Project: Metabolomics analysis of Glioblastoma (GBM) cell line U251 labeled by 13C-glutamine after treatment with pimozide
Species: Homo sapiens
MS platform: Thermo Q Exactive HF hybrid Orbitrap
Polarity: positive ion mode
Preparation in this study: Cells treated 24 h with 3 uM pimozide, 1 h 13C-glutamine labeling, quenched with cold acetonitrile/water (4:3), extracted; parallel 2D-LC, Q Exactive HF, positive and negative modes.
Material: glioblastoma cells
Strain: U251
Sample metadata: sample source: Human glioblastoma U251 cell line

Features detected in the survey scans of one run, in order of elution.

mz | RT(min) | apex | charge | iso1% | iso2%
380.227 | 6.61 | 2.5e5 | 1 | 16 | -
322.185 | 6.61 | 2.5e5 | 1 | 17 | -
188.127 | 6.61 | 2.5e5 | - | - | -
227.127 | 6.61 | 2.5e5 | - | - | -
354.211 | 6.61 | 2.4e5 | 1 | 18 | -
109.101 | 6.61 | 2.3e5 | - | - | -
137.096 | 6.61 | 2.3e5 | - | - | -
366.210 | 6.61 | 2.2e5 | - | - | -
181.122 | 6.61 | 2.0e5 | - | - | -
364.195 | 6.61 | 1.9e5 | - | - | -
314.268 | 6.61 | 1.9e5 | - | - | -
392.227 | 6.61 | 1.9e5 | - | - | -
408.221 | 6.61 | 1.8e5 | - | - | -
121.101 | 6.61 | 1.8e5 | - | - | -
266.159 | 6.61 | 1.7e5 | - | - | -
151.096 | 6.61 | 1.7e5 | - | - | -
378.210 | 6.61 | 1.6e5 | - | - | -
280.175 | 6.61 | 1.6e5 | - | - | -
428.248 | 6.61 | 1.6e5 | - | - | -
215.127 | 6.61 | 1.5e5 | - | - | -
472.274 | 6.61 | 1.4e5 | - | - | -
484.274 | 6.61 | 1.3e5 | - | - | -
231.122 | 6.61 | 1.3e5 | - | - | -
268.103 | 6.61 | 1.2e6 | 1 | 11 | -
336.201 | 6.61 | 5.6e5 | 1 | 21 | -
121.064 | 6.61 | 5.3e5 | - | - | -
144.102 | 6.61 | 3.9e5 | - | - | -
156.102 | 6.61 | 3.7e5 | - | - | -
296.258 | 6.61 | 3.5e5 | - | - | -
69.045 | 6.61 | 3.4e5 | - | - | -
504.243 | 6.61 | 3.4e5 | 1 | 13 | -
204.123 | 6.61 | 3.4e5 | - | - | -
292.175 | 6.61 | 3.4e5 | - | - | -
324.200 | 6.61 | 3.3e5 | 1 | 16 | -
516.243 | 6.61 | 2.9e5 | - | - | -
137.059 | 6.61 | 2.8e5 | - | - | -
118.065 | 6.61 | 2.8e5 | - | - | -
170.117 | 6.61 | 2.6e5 | - | - | -
318.190 | 6.61 | 2.6e5 | - | - | -
149.023 | 6.61 | 2.5e5 | - | - | -
222.112 | 6.61 | 2.2e5 | - | - | -
454.263 | 6.61 | 2.0e5 | - | - | -
114.055 | 6.61 | 2.0e5 | - | - | -
125.059 | 6.61 | 2.0e5 | - | - | -
518.258 | 6.61 | 1.6e5 | - | - | -
362.216 | 6.61 | 1.6e5 | - | - | -
124.075 | 6.61 | 1.5e5 | - | - | -
204.086 | 6.61 | 1.5e5 | - | - | -
179.106 | 6.61 | 1.5e5 | - | - | -
338.216 | 6.61 | 1.5e5 | - | - | -
274.164 | 6.61 | 1.5e5 | - | - | -
578.278 | 6.61 | 1.4e5 | - | - | -
96.921 | 6.61 | 1.3e5 | - | - | -
61.028 | 6.61 | 1.1e6 | - | - | -
226.044 | 6.61 | 3.9e5 | - | - | -
152.070 | 6.61 | 3.6e5 | - | - | -
161.092 | 6.61 | 3.3e5 | - | - | -
103.054 | 6.61 | 2.1e5 | - | - | -
444.221 | 6.61 | 1.8e5 | - | - | -
174.112 | 6.61 | 1.4e5 | - | - | -
132.077 | 6.62 | 1.8e5 | - | - | -
61.040 | 6.62 | 1.7e5 | - | - | -
148.096 | 6.62 | 1.6e5 | - | - | -
348.200 | 6.62 | 1.3e5 | - | - | -
313.142 | 6.62 | 1.3e5 | - | - | -
430.206 | 6.62 | 3.9e5 | - | - | -
442.206 | 6.62 | 3.8e5 | - | - | -
488.245 | 6.62 | 3.0e5 | - | - | -
125.071 | 6.62 | 2.0e5 | - | - | -
195.122 | 6.62 | 1.8e5 | - | - | -
562.283 | 6.62 | 1.5e5 | - | - | -
500.246 | 6.62 | 1.4e5 | - | - | -
426.209 | 6.62 | 1.3e5 | - | - | -
102.055 | 6.62 | 3.4e5 | - | - | -
139.050 | 6.62 | 1.3e5 | - | - | -
172.144 | 6.62 | 2.4e5 | - | - | -
134.081 | 6.63 | 1.3e5 | - | - | -
97.039 | 6.63 | 1.4e5 | - | - | -
128.070 | 6.63 | 2.3e5 | - | - | -
403.195 | 6.63 | 1.9e5 | - | - | -
191.164 | 6.63 | 1.7e5 | - | - | -
189.077 | 6.63 | 1.4e5 | - | - | -
84.044 | 6.63 | 2.3e5 | - | - | -
343.171 | 6.63 | 1.3e5 | - | - | -
345.151 | 6.64 | 3.7e5 | 1 | 18 | -
170.063 | 6.64 | 3.4e5 | - | - | -
435.162 | 6.64 | 3.2e5 | - | - | -
269.136 | 6.64 | 2.4e5 | - | - | -
131.081 | 6.64 | 2.4e5 | - | - | -
283.114 | 6.64 | 2.3e5 | - | - | -
341.156 | 6.64 | 1.9e5 | - | - | -
447.161 | 6.64 | 1.9e5 | - | - | -
327.140 | 6.64 | 1.7e5 | - | - | -
359.166 | 6.64 | 1.5e5 | - | - | -
271.115 | 6.64 | 5.0e5 | 1 | 13 | -
329.156 | 6.64 | 4.3e5 | 1 | 17 | -
385.184 | 6.64 | 1.9e5 | - | - | -
357.151 | 6.64 | 1.8e5 | - | - | -
255.120 | 6.64 | 1.6e5 | - | - | -
359.203 | 6.64 | 1.5e5 | - | - | -
